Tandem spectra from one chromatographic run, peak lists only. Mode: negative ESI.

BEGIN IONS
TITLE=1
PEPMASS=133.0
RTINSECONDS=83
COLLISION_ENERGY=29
133.0 999
END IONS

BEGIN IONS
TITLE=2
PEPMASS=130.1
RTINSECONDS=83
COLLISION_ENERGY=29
129.9 999
END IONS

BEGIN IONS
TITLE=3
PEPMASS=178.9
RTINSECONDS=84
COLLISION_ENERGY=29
86.8 60
88.9 178
118.8 163
130.8 112
132.9 424
134.7 999
143.0 297
148.8 59
160.9 570
END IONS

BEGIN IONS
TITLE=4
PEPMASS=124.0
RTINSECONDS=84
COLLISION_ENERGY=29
61.6 999
79.1 227
79.8 570
104.9 78
123.9 151
END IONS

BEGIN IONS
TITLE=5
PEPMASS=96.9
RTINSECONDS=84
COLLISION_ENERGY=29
52.7 15
96.9 999
END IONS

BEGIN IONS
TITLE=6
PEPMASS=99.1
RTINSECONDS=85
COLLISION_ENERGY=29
54.7 30
98.7 999
END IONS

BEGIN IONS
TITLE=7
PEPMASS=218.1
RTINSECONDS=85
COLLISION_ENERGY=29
87.7 999
146.0 70
END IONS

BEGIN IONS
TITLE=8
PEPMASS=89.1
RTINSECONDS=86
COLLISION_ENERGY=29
70.0 1
75.9 1
88.7 999
END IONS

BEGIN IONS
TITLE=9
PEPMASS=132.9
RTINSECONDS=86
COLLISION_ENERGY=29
114.9 6
132.9 999
END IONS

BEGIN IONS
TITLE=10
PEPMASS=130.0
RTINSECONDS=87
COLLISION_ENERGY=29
84.8 15
129.9 999
END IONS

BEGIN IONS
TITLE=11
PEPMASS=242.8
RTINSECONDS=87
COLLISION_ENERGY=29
96.8 64
162.9 880
170.9 999
END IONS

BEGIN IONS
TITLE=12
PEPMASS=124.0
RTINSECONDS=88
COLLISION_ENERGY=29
61.7 999
79.1 215
79.8 549
104.9 54
123.8 152
END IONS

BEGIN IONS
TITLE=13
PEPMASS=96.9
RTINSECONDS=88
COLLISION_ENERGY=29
52.7 21
96.7 999
END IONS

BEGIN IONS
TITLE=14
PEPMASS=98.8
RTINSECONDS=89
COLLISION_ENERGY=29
54.7 38
98.7 999
END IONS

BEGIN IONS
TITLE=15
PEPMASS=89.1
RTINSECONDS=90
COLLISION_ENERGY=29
88.0 166
88.9 999
END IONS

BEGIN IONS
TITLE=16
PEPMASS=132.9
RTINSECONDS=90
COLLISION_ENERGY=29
114.8 11
132.9 999
END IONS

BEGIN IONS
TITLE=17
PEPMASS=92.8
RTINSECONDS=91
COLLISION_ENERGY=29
60.8 14
92.9 999
END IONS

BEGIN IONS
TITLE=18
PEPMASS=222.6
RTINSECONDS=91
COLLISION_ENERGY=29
178.2 249
178.8 999
200.0 61
205.0 137
207.0 53
209.0 90
222.8 141
END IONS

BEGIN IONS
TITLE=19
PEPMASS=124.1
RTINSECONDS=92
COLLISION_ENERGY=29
61.7 999
79.6 770
104.0 41
104.9 63
123.9 183
END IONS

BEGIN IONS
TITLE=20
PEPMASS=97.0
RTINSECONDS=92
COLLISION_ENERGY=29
52.8 21
96.6 999
END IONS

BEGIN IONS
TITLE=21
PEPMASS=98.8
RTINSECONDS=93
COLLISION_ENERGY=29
54.7 41
98.6 999
END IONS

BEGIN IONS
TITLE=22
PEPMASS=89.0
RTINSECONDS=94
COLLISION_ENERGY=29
70.9 2
88.8 999
END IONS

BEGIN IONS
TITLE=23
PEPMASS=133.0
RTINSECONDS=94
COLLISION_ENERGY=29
114.9 11
132.9 999
END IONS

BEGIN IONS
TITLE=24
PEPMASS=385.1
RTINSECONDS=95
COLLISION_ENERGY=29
222.9 999
END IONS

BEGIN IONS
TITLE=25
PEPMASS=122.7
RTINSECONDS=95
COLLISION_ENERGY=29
52.6 27
58.7 53
59.6 41
77.7 51
93.7 29
94.9 6
103.9 17
104.8 47
122.9 999
END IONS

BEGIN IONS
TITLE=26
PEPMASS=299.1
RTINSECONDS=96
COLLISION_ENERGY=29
136.8 999
END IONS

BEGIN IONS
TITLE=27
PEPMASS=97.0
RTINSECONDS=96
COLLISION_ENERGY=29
52.8 19
96.7 999
END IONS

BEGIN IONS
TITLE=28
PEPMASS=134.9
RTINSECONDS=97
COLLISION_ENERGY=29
133.9 999
134.9 71
END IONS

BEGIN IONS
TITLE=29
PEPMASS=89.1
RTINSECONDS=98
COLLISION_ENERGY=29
75.9 1
88.7 999
END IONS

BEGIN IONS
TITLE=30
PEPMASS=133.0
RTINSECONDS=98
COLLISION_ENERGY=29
114.8 16
133.0 999
END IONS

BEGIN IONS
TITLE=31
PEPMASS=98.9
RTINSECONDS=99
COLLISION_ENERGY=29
54.7 38
98.7 999
END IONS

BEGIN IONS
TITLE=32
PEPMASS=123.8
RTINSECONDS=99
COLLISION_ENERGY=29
61.6 999
79.6 774
104.9 46
123.9 209
END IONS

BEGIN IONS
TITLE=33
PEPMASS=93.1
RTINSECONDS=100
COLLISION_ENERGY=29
91.8 128
92.9 999
END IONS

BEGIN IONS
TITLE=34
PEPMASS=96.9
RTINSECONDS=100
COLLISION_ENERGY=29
52.8 19
96.9 999
END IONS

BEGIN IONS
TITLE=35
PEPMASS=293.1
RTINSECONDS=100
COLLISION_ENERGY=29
112.8 70
130.8 999
131.9 46
172.9 62
END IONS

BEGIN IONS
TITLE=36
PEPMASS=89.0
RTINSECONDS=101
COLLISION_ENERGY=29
70.9 1
88.8 999
END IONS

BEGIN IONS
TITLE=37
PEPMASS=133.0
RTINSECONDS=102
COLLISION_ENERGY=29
114.9 19
133.0 999
END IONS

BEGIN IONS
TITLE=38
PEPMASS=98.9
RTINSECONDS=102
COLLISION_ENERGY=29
54.7 31
98.6 999
END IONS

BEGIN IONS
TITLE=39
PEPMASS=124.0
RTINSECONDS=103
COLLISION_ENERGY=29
61.6 999
79.6 835
103.9 41
104.9 107
123.9 166
END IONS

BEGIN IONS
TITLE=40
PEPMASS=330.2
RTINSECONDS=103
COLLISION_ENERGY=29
312.1 999
313.2 86
END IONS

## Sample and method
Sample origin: Nicotiana tabacum
Sample: method: LC-MS negative ion mode, Thermo LTQ; material: leaf; strain: White Burley
Title: M-CMV infected Nicotiana tabacum
